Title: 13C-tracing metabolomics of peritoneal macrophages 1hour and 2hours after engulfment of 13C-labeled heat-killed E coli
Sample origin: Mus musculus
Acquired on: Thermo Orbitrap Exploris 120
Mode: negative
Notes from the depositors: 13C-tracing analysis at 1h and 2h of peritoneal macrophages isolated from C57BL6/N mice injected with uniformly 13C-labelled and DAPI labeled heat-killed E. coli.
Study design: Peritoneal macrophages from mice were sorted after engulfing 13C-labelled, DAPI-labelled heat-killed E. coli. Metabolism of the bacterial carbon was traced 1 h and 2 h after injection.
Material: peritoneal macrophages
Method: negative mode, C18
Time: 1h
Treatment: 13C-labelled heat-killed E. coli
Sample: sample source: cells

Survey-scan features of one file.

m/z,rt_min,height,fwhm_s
146.966,1.87,1.2e5,12
213.056,1.87,1.1e5,2
487.255,1.87,9.8e4,3
176.884,1.87,6.9e4,7
287.114,1.87,6.7e4,5
349.202,1.87,6.2e4,2
335.021,1.88,3.5e5,5
201.113,1.88,1.5e5,3
94.981,1.88,1.4e5,8
223.028,1.88,1.1e5,2
345.155,1.88,9.5e4,12
387.202,1.88,8.6e4,9
355.195,1.88,8.4e4,1
224.122,1.88,7.9e4,5
345.228,1.88,7.3e4,4
253.093,1.88,5.5e5,8
103.040,1.88,5.2e5,12
144.045,1.88,3.2e5,2
89.024,1.88,2.2e5,20
301.129,1.88,1.7e5,2
263.129,1.88,1.2e5,2
587.308,1.88,1.2e5,2
320.190,1.88,1.1e5,2
306.991,1.88,1.1e5,3
209.103,1.88,1.0e5,9
118.933,1.88,9.0e4,10
377.086,1.88,7.5e4,8
375.277,1.88,7.5e4,1
197.118,1.88,7.1e4,7
343.159,1.88,7.0e4,3
456.973,1.88,6.9e4,1
241.145,1.88,3.0e5,4
208.109,1.88,2.2e5,8
99.045,1.88,1.6e5,8
361.187,1.88,1.1e5,5
265.142,1.88,9.8e4,2
284.108,1.88,9.0e4,10
373.187,1.88,7.6e4,9
304.990,1.88,7.4e4,10
96.970,1.88,6.5e4,5
345.050,1.89,5.7e5,8
209.155,1.89,2.4e5,2
182.989,1.89,2.3e5,4
238.102,1.89,1.6e5,6
347.171,1.89,1.6e5,3
275.072,1.89,1.1e5,7
462.963,1.89,1.0e5,1
239.129,1.89,1.5e5,2
208.106,1.89,1.5e5,10
295.137,1.89,1.5e5,2
239.093,1.89,1.5e5,4
337.018,1.89,1.4e5,6
211.134,1.89,1.2e5,8
449.130,1.89,1.1e5,5
476.979,1.89,1.1e5,1
392.977,1.89,1.0e5,2
341.179,1.89,9.0e4,4
507.191,1.89,8.1e4,6
162.931,1.89,7.5e4,6
125.899,1.89,6.4e4,5
313.115,1.90,3.6e5,9
283.137,1.90,3.0e5,2
239.067,1.90,2.3e5,2
256.846,1.90,1.9e5,5
92.928,1.90,1.6e5,10
155.071,1.90,1.5e5,8
289.070,1.90,1.2e5,5
361.062,1.90,1.1e5,6
167.837,1.90,7.6e4,7
442.993,1.90,7.4e4,2
425.071,1.90,6.8e4,8
298.123,1.90,6.3e4,4
138.020,1.90,3.5e5,3
534.985,1.90,2.7e5,2
287.223,1.90,1.7e5,3
506.990,1.90,1.7e5,1
201.906,1.90,1.4e5,5
305.033,1.90,1.1e5,9
271.155,1.90,1.1e5,4
283.155,1.90,7.4e4,11
273.075,1.91,2.3e5,8
329.197,1.91,1.7e5,2
270.207,1.91,1.6e5,2
601.323,1.91,2.6e5,2
256.192,1.91,1.5e5,2
238.913,1.91,6.3e4,4
169.834,1.91,6.0e4,7
282.208,1.92,5.6e5,2
177.092,1.92,1.6e5,2
325.203,1.92,9.8e4,5
329.176,1.92,8.3e4,2
412.171,1.92,7.8e4,5
211.098,1.92,7.3e4,4
241.181,1.92,7.0e4,3
159.066,1.92,7.0e4,8
129.092,1.92,4.8e5,5
309.153,1.92,3.6e5,2
295.086,1.92,3.2e5,11
307.159,1.92,2.3e5,2
284.103,1.92,1.1e5,9
254.093,1.92,7.9e4,7
196.134,1.92,7.7e4,2
211.036,1.92,7.5e4,2
391.197,1.92,7.1e4,2
223.118,1.92,4.6e5,10
329.233,1.92,4.5e5,2
365.140,1.92,4.4e5,2
169.087,1.92,2.7e5,5
197.808,1.92,2.6e5,4
150.002,1.92,1.9e5,2
357.109,1.92,1.3e5,1
333.136,1.92,1.1e5,1
331.176,1.92,9.6e4,5
99.926,1.92,9.0e4,18
255.822,1.92,8.4e4,5
74.289,1.92,8.0e4,1
163.080,1.92,6.8e4,8
355.195,1.92,6.4e4,2
355.112,1.93,3.6e5,2
397.078,1.93,3.4e5,2
194.987,1.93,2.6e5,2
437.071,1.93,1.7e5,2
323.107,1.93,1.1e5,1
705.425,1.93,1.1e5,2
532.268,1.93,7.0e4,1
168.030,1.93,6.7e4,4
791.334,1.93,5.4e5,2
239.095,1.93,1.2e5,5
199.805,1.94,1.4e5,4
471.264,1.94,1.3e5,2
343.995,1.94,1.2e5,5
383.044,1.94,1.1e5,3
299.187,1.94,9.8e4,6
375.273,1.94,6.4e4,2
199.134,1.94,6.3e5,4
257.176,1.94,3.5e5,2
321.174,1.94,2.0e5,2
543.445,1.94,1.5e5,4
490.130,1.94,1.0e5,6
419.021,1.94,7.9e4,1
323.169,1.95,3.8e5,3
389.292,1.95,2.2e5,4
571.289,1.95,1.9e5,1
255.160,1.95,1.5e5,8
396.146,1.95,1.4e5,2
415.234,1.95,1.1e5,1
221.114,1.95,1.1e5,4
443.066,1.95,1.1e5,2
359.207,1.95,8.2e4,2
135.045,1.95,8.2e4,4
418.343,1.95,7.8e4,2
369.127,1.95,5.5e5,2
695.351,1.95,2.1e5,2
195.811,1.95,1.8e5,5
152.035,1.95,1.5e5,3
325.166,1.95,9.0e4,3
125.900,1.95,7.3e4,4
167.836,1.95,7.0e4,2
499.126,1.95,6.6e4,5
427.182,1.95,6.5e4,2
279.164,1.96,6.1e5,2
623.345,1.96,4.3e5,1
719.441,1.96,4.1e5,1
343.212,1.96,3.5e5,2
645.326,1.96,3.3e5,2
451.086,1.96,3.1e5,2
183.012,1.96,2.4e5,2
77.792,1.96,2.0e5,1
447.144,1.96,1.2e5,1
214.859,1.96,1.2e5,3
155.866,1.96,1.1e5,4
219.088,1.96,1.0e5,9
375.273,1.96,6.5e4,1
236.105,1.96,4.8e5,2
877.371,1.96,4.0e5,2
221.155,1.96,3.3e5,2
568.362,1.96,1.8e5,9
696.353,1.96,1.8e5,2
257.133,1.96,1.3e5,9
220.147,1.96,1.3e5,1
121.016,1.96,1.0e5,6
389.287,1.96,9.3e4,3
879.376,1.96,7.6e4,1
305.216,1.97,5.9e5,2
329.153,1.97,5.1e5,2
270.208,1.97,4.2e5,2
501.111,1.97,1.7e5,5
526.203,1.97,1.2e5,9
361.163,1.97,1.1e5,1
356.171,1.97,1.1e5,2
165.056,1.97,1.0e5,2
93.824,1.97,8.6e4,7
177.095,1.97,8.5e4,8
343.071,1.97,7.6e4,8
284.223,1.97,2.7e5,2
217.854,1.97,1.7e5,6
269.176,1.97,1.6e5,7
153.869,1.97,1.5e5,7
134.865,1.97,6.7e4,9
405.268,1.97,2.8e5,10
